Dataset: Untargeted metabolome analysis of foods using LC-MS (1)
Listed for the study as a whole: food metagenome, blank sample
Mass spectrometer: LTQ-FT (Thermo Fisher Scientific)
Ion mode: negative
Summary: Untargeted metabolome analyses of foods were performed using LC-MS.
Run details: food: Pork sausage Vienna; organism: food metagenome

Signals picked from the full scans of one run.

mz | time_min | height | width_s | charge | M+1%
811.236 | 14.49 | 7.2e3 | 33 | - | -
666.218 | 14.49 | 5.4e3 | 75 | - | -
557.000 | 14.49 | 5.1e3 | 59 | - | -
655.056 | 14.49 | 5.0e3 | 55 | - | -
705.194 | 14.49 | 4.2e3 | 54 | - | -
614.959 | 14.49 | 3.8e3 | 42 | - | -
491.096 | 14.49 | 3.3e3 | 69 | - | -
617.003 | 14.49 | 3.0e3 | 54 | - | -
570.977 | 14.49 | 2.9e3 | 19 | - | -
439.086 | 14.53 | 3.1e4 | 132 | 1 | 14
813.205 | 14.53 | 1.2e4 | 52 | 1 | 36
790.230 | 14.53 | 6.7e3 | 47 | - | -
493.003 | 14.53 | 5.7e3 | 67 | - | -
879.109 | 14.53 | 5.6e3 | 45 | - | -
559.045 | 14.53 | 5.6e3 | 69 | - | -
613.814 | 14.53 | 5.3e3 | 17 | - | -
771.175 | 14.53 | 4.2e3 | 40 | - | -
763.142 | 14.53 | 4.1e3 | 38 | - | -
882.258 | 14.53 | 3.9e3 | 57 | - | -
1046.342 | 14.53 | 3.9e3 | 35 | - | -
867.261 | 14.53 | 3.8e3 | 35 | - | -
939.174 | 14.53 | 3.5e3 | 52 | - | -
488.162 | 14.53 | 3.4e3 | 42 | - | -
835.080 | 14.53 | 3.4e3 | 35 | - | -
612.962 | 14.53 | 3.3e3 | 67 | - | -
925.194 | 14.53 | 2.7e3 | 43 | - | -
379.083 | 14.57 | 2.7e4 | 192 | 1 | 17
756.250 | 14.57 | 2.2e4 | 54 | 1 | 24
867.246 | 14.57 | 4.4e3 | 45 | - | -
721.097 | 14.57 | 4.2e3 | 54 | - | -
719.053 | 14.57 | 3.7e3 | 26 | - | -
709.111 | 14.57 | 3.1e3 | 64 | - | -
776.128 | 14.57 | 3.1e3 | 33 | - | -
877.066 | 14.57 | 2.9e3 | 24 | - | -
394.602 | 14.57 | 2.9e3 | 43 | - | -
659.097 | 14.61 | 1.0e4 | 97 | 1 | 25
1205.363 | 14.61 | 9.1e3 | 52 | 1 | 53
812.268 | 14.61 | 6.0e3 | 52 | - | -
819.105 | 14.61 | 5.8e3 | 45 | - | -
881.105 | 14.61 | 3.5e3 | 47 | - | -
871.163 | 14.61 | 3.5e3 | 31 | - | -
652.155 | 14.61 | 2.9e3 | 24 | - | -
821.150 | 14.65 | 1.6e4 | 47 | 1 | 26
555.003 | 14.65 | 7.3e3 | 69 | - | -
1101.267 | 14.65 | 5.1e3 | 57 | - | -
832.260 | 14.65 | 4.9e3 | 50 | - | -
939.214 | 14.65 | 4.9e3 | 49 | 1 | 35
1045.306 | 14.65 | 4.8e3 | 19 | 1 | 42
779.157 | 14.65 | 3.5e3 | 55 | - | -
466.124 | 14.65 | 3.4e3 | 66 | - | -
503.032 | 14.65 | 2.9e3 | 26 | - | -
827.138 | 14.65 | 2.8e3 | 57 | - | -
866.244 | 14.69 | 1.5e4 | 50 | - | -
994.314 | 14.69 | 4.4e3 | 38 | - | -
815.201 | 14.69 | 3.7e3 | 49 | - | -
545.173 | 14.69 | 2.8e3 | 38 | - | -
917.300 | 14.73 | 3.1e4 | 60 | - | -
925.245 | 14.73 | 2.5e4 | 52 | 1 | 36
881.255 | 14.73 | 9.0e3 | 182 | - | -
598.101 | 14.73 | 5.9e3 | 84 | - | -
225.099 | 14.73 | 3.3e3 | 105 | - | -
1045.203 | 14.73 | 3.2e3 | 52 | - | -
705.207 | 14.73 | 3.1e3 | 34 | - | -
974.321 | 14.73 | 2.6e3 | 34 | 1 | 61
552.429 | 14.73 | 2.6e3 | 43 | - | -
817.109 | 14.77 | 7.8e3 | 47 | - | -
975.259 | 14.77 | 6.0e3 | 36 | 1 | 48
921.203 | 14.81 | 2.6e4 | 55 | 1 | 36
983.204 | 14.81 | 9.9e3 | 52 | 1 | 38
952.282 | 14.81 | 3.9e3 | 43 | - | -
789.178 | 14.81 | 3.7e3 | 24 | - | -
719.202 | 14.85 | 1.1e4 | 187 | - | -
651.152 | 14.85 | 9.2e3 | 96 | - | -
777.160 | 14.85 | 4.9e3 | 67 | - | -
657.053 | 14.85 | 4.7e3 | 71 | - | -
1207.361 | 14.85 | 3.9e3 | 40 | 1 | 42
1110.350 | 14.85 | 3.9e3 | 28 | - | -
729.268 | 14.85 | 3.5e3 | 81 | - | -
865.218 | 14.85 | 2.9e3 | 26 | - | -
495.000 | 14.89 | 5.0e3 | 53 | - | -
1041.162 | 14.89 | 3.5e3 | 50 | - | -
961.290 | 14.89 | 3.2e3 | 34 | - | -
394.595 | 14.89 | 3.0e3 | 38 | - | -
918.303 | 14.93 | 1.1e4 | 64 | 1 | 40
981.159 | 14.93 | 6.3e3 | 34 | - | -
979.163 | 14.93 | 5.6e3 | 43 | - | -
690.546 | 14.93 | 3.9e3 | 26 | - | -
883.250 | 14.93 | 3.0e3 | 69 | - | -
827.268 | 14.97 | 1.5e4 | 89 | - | -
931.232 | 14.97 | 9.1e3 | 81 | 1 | 43
985.288 | 14.97 | 6.1e3 | 44 | 1 | 43
937.177 | 14.97 | 5.4e3 | 22 | - | -
670.208 | 14.97 | 2.9e3 | 74 | - | -
1263.325 | 14.97 | 2.8e3 | 12 | - | -
337.078 | 15.01 | 7.6e3 | 74 | - | -
547.058 | 15.05 | 3.5e3 | 77 | - | -
828.271 | 15.09 | 5.4e3 | 56 | - | -
1086.256 | 15.17 | 3.3e3 | 56 | - | -
341.109 | 15.21 | 1.4e4 | 20 | - | -
1083.256 | 15.21 | 1.1e4 | 68 | 1 | 46
